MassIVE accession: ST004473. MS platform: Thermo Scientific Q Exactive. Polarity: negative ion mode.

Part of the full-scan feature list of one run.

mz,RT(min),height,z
204.970,17.16,5.3e6,1
141.070,17.16,5.1e6,1
344.958,17.16,3.3e6,1
278.986,17.16,2.7e6,1
426.961,17.16,2.1e6,-
310.935,17.16,9.4e5,-
450.922,17.16,6.2e5,1
270.942,17.17,1.5e6,1
384.951,17.17,1.3e6,-
100.985,17.17,5.6e5,-
352.945,17.17,2.0e6,-
154.062,17.17,1.7e6,-
146.966,17.17,1.4e6,-
466.953,17.17,9.9e5,-
258.987,17.17,5.0e5,-
154.947,17.18,6.6e5,-
360.990,17.19,3.1e6,-
508.964,17.19,1.7e6,-
172.958,17.19,9.9e5,-
548.956,17.19,8.0e5,1
532.925,17.19,5.4e5,-
474.941,17.19,4.9e5,-
286.974,17.20,4.8e6,1
320.997,17.20,3.9e6,-
142.996,17.20,2.3e6,-
392.938,17.20,6.6e5,-
614.929,17.20,5.4e5,-
442.992,17.22,1.8e6,-
590.967,17.22,1.3e6,-
524.995,17.22,7.9e5,-
630.960,17.22,5.1e5,-
140.963,17.23,7.7e6,1
142.996,17.23,2.5e6,-
556.944,17.23,7.4e5,-
106.041,17.24,8.5e5,-
304.853,17.24,5.4e5,-
434.948,17.25,1.9e6,1
222.914,17.25,8.3e5,-
328.984,17.26,1.4e7,1
516.951,17.26,2.1e6,-
182.013,17.26,1.1e6,-
122.022,17.26,8.4e5,-
100.010,17.26,5.1e5,-
140.997,17.27,6.6e5,-
222.915,17.28,6.7e5,-
638.947,17.31,7.8e5,-
704.919,17.31,5.2e5,-
141.070,17.32,9.1e6,-
119.017,17.32,5.3e6,1
450.980,17.32,4.2e6,-
223.126,17.32,1.1e6,-
672.970,17.32,9.9e5,-
836.977,17.32,4.9e5,1
179.038,17.32,3.2e6,1
403.000,17.32,2.9e6,-
598.954,17.32,2.7e6,1
143.991,17.32,1.8e6,-
305.193,17.32,8.5e5,-
576.973,17.32,7.4e5,-
483.965,17.32,6.9e5,-
494.970,17.32,6.0e5,-
116.972,17.32,5.2e5,-
140.963,17.34,9.7e6,1
222.913,17.35,1.2e6,-
304.852,17.35,9.9e5,-
386.781,17.35,6.0e5,-
181.009,17.37,2.7e7,-
140.964,17.37,9.2e6,1
141.071,17.37,9.0e6,-
463.969,17.37,8.5e5,-
720.950,17.37,6.8e5,-
306.018,17.37,6.7e5,-
710.479,17.37,5.8e5,-
582.980,17.37,4.8e5,-
141.070,17.40,1.0e7,-
223.126,17.40,1.4e6,-
754.974,17.40,7.6e5,-
140.963,17.43,1.2e7,-
209.004,17.44,8.3e5,-
468.945,17.44,5.3e5,-
485.003,17.46,1.9e6,-
565.969,17.46,1.5e6,1
305.192,17.46,1.4e6,-
387.268,17.46,9.2e5,-
884.956,17.46,7.1e5,-
731.012,17.46,5.3e5,-
700.954,17.46,4.9e5,-
140.963,17.46,9.8e6,-
532.982,17.46,4.1e6,-
545.972,17.46,2.4e6,-
606.970,17.46,1.4e6,-
222.913,17.46,1.4e6,-
567.006,17.46,1.3e6,-
388.022,17.46,9.7e5,-
524.967,17.46,8.4e5,-
710.982,17.46,5.3e5,-
533.992,17.47,2.5e6,-
512.986,17.47,1.7e6,-
845.465,17.48,5.5e5,-
468.707,17.48,4.8e5,-
127.001,17.49,4.2e6,-
680.958,17.49,3.5e6,-
594.990,17.49,2.0e6,1
222.914,17.49,1.5e6,-
304.855,17.49,1.3e6,-
710.480,17.49,1.2e6,-
386.785,17.49,8.9e5,-
804.463,17.49,5.5e5,-
607.472,17.49,5.4e5,-
689.475,17.49,5.0e5,-
410.987,17.50,1.8e7,-
492.990,17.50,1.7e7,-
668.977,17.50,3.0e6,1
696.989,17.50,2.9e6,-
553.011,17.50,2.3e6,-
658.001,17.50,2.2e6,1
305.194,17.50,1.5e6,-
223.127,17.50,1.5e6,-
106.041,17.50,1.1e6,-
387.271,17.50,1.1e6,-
729.975,17.50,7.7e5,-
880.047,17.50,6.1e5,-
469.356,17.50,5.2e5,-
741.004,17.50,4.9e5,-
427.018,17.51,2.1e7,1
141.070,17.51,1.1e7,1
96.969,17.51,3.2e6,-
127.996,17.51,1.4e6,-
647.972,17.51,1.2e6,-
649.009,17.51,8.7e5,-
143.023,17.51,7.6e5,-
554.490,17.51,6.0e5,-
592.028,17.51,5.9e5,-
610.970,17.51,5.5e5,-
364.961,17.52,2.1e6,1
926.966,17.52,1.7e6,-
504.971,17.52,1.6e6,2
791.982,17.52,1.6e6,2
553.037,17.52,1.4e6,-
635.991,17.52,1.4e6,-
616.496,17.52,1.3e6,-
721.960,17.52,1.1e6,-
688.974,17.52,1.1e6,-
740.979,17.52,1.0e6,1
802.953,17.52,9.3e5,-
860.995,17.52,9.1e5,-
856.944,17.52,5.2e5,2
263.012,17.53,2.7e7,-
574.993,17.53,2.0e7,1
634.040,17.53,3.2e6,-
627.976,17.53,3.2e6,1
709.979,17.53,2.7e6,-
750.981,17.53,2.0e6,2
985.008,17.53,1.6e6,-
446.964,17.53,1.4e6,1
780.001,17.53,1.2e6,1
386.781,17.53,1.2e6,-
470.024,17.53,1.1e6,-
639.956,17.53,1.0e6,-
885.964,17.53,8.5e5,-
604.014,17.53,7.7e5,-
914.986,17.53,7.3e5,1
534.493,17.53,6.9e5,-
821.503,17.53,6.4e5,-
673.028,17.53,5.8e5,-
927.466,17.53,5.8e5,-
595.491,17.53,5.6e5,2
768.521,17.53,5.5e5,-
692.939,17.53,5.0e5,-
676.993,17.53,5.0e5,-
141.017,17.54,8.4e8,1
305.023,17.54,1.7e8,1
223.020,17.54,1.5e8,1
345.015,17.54,3.8e7,1
739.000,17.54,1.2e7,1
821.002,17.54,6.3e6,1
762.961,17.54,2.8e6,1
879.044,17.54,2.0e6,-
493.994,17.54,1.8e6,-
658.976,17.54,1.5e6,1
803.963,17.54,1.4e6,-
635.015,17.54,1.2e6,1
822.982,17.54,9.8e5,-
739.500,17.54,9.5e5,-
961.046,17.54,8.1e5,1
546.474,17.54,7.8e5,-
904.984,17.54,6.8e5,1
141.966,17.54,5.6e5,-
468.703,17.54,5.2e5,-
967.968,17.54,5.2e5,2
862.505,17.54,5.1e5,-
681.459,17.54,4.9e5,2
469.029,17.55,7.5e7,1
656.996,17.55,1.6e7,-
614.986,17.55,3.7e6,-
657.498,17.55,1.3e6,-
873.985,17.55,1.0e6,2
587.475,17.55,9.3e5,-
809.022,17.55,8.6e5,2
455.013,17.55,6.8e5,-
850.024,17.55,4.9e5,2
387.026,17.56,1.4e8,1
551.032,17.56,3.9e7,1
633.035,17.56,1.9e7,-
509.021,17.56,1.0e7,1
715.039,17.56,1.0e7,1
797.042,17.56,4.3e6,1
615.996,17.56,3.6e6,-
586.974,17.56,3.0e6,-
844.964,17.56,2.4e6,1
697.999,17.56,2.4e6,2
553.988,17.56,2.0e6,1
778.992,17.56,1.8e6,-
832.983,17.56,1.2e6,2
575.495,17.56,1.1e6,-
645.016,17.56,1.1e6,-
669.478,17.56,1.0e6,-
373.010,17.56,1.0e6,-
291.008,17.56,9.7e5,-
763.462,17.56,7.7e5,2
557.953,17.56,7.6e5,-
915.486,17.56,6.3e5,-
986.009,17.56,5.6e5,-
429.023,17.56,5.1e5,-
903.005,17.57,4.1e6,1
591.025,17.57,3.0e6,-
411.991,17.57,1.8e6,-
727.019,17.57,1.3e6,2
628.477,17.57,1.2e6,-
686.018,17.57,1.0e6,2
768.020,17.57,1.0e6,1
780.502,17.57,6.6e5,-
722.460,17.57,5.4e5,-
815.943,17.57,5.2e5,-
513.488,17.57,5.0e5,-
886.466,17.57,4.9e5,-
927.969,17.57,4.7e5,-
862.003,17.58,7.5e5,-
142.012,17.58,5.3e5,-
140.964,17.59,8.9e6,-
635.041,17.59,7.3e5,-
576.998,17.59,6.4e5,-
141.070,17.60,1.1e7,-
264.016,17.60,1.7e6,-
94.980,17.60,1.3e6,-
528.966,17.60,9.6e5,-
141.072,17.61,1.6e6,-
494.995,17.62,4.9e5,-
475.950,17.63,5.6e5,-
278.986,17.64,8.2e5,-
99.006,17.65,1.9e7,-
368.977,17.65,5.1e6,-
142.996,17.65,2.1e6,-
426.961,17.65,9.3e5,-
246.981,17.66,1.8e7,1
141.070,17.66,5.6e6,-
282.958,17.66,3.5e6,1
352.945,17.66,2.7e6,1
434.948,17.66,2.3e6,-
146.966,17.66,1.8e6,-
172.958,17.66,1.4e6,-
344.958,17.66,9.6e5,1
556.944,17.66,7.0e5,-
474.941,17.66,6.2e5,-
540.912,17.66,4.7e5,-
286.974,17.67,6.2e6,1
262.955,17.67,1.1e6,1
392.938,17.67,7.5e5,-
154.947,17.67,6.6e5,-
144.975,17.67,5.0e5,-
302.948,17.67,4.7e5,-
140.964,17.68,4.7e6,1
310.935,17.69,1.3e6,1
200.955,17.69,6.6e5,-
304.940,17.69,5.5e5,-
376.907,17.69,5.5e5,-
204.970,17.70,7.0e6,1
140.964,17.70,3.8e6,1
260.976,17.70,2.0e6,-
244.963,17.70,5.9e5,-
258.987,17.70,5.4e5,-
270.942,17.71,2.5e6,1
176.983,17.71,1.8e6,-
162.960,17.72,2.2e6,-
294.903,17.72,4.7e5,-
100.985,17.73,6.3e5,-
105.989,17.73,5.1e5,-
228.932,17.75,1.2e6,-
188.939,17.75,9.0e5,-
240.947,17.75,4.8e5,-
178.973,17.76,4.7e6,-
140.963,17.77,2.4e6,-
83.025,17.77,6.9e5,-
105.989,17.77,5.6e5,-
141.070,17.79,1.9e6,-
141.070,17.90,1.1e6,-
140.963,17.96,8.7e5,-
140.963,17.98,4.7e5,-
141.071,18.00,5.5e5,-
146.966,18.01,2.3e6,-
227.101,18.10,1.9e6,1
145.098,18.12,2.2e7,1
140.963,18.14,4.9e5,-
255.107,18.15,8.7e5,1
154.062,18.16,1.6e6,-
173.104,18.17,1.1e7,1
131.082,18.18,3.5e6,1
186.125,18.35,5.0e5,-
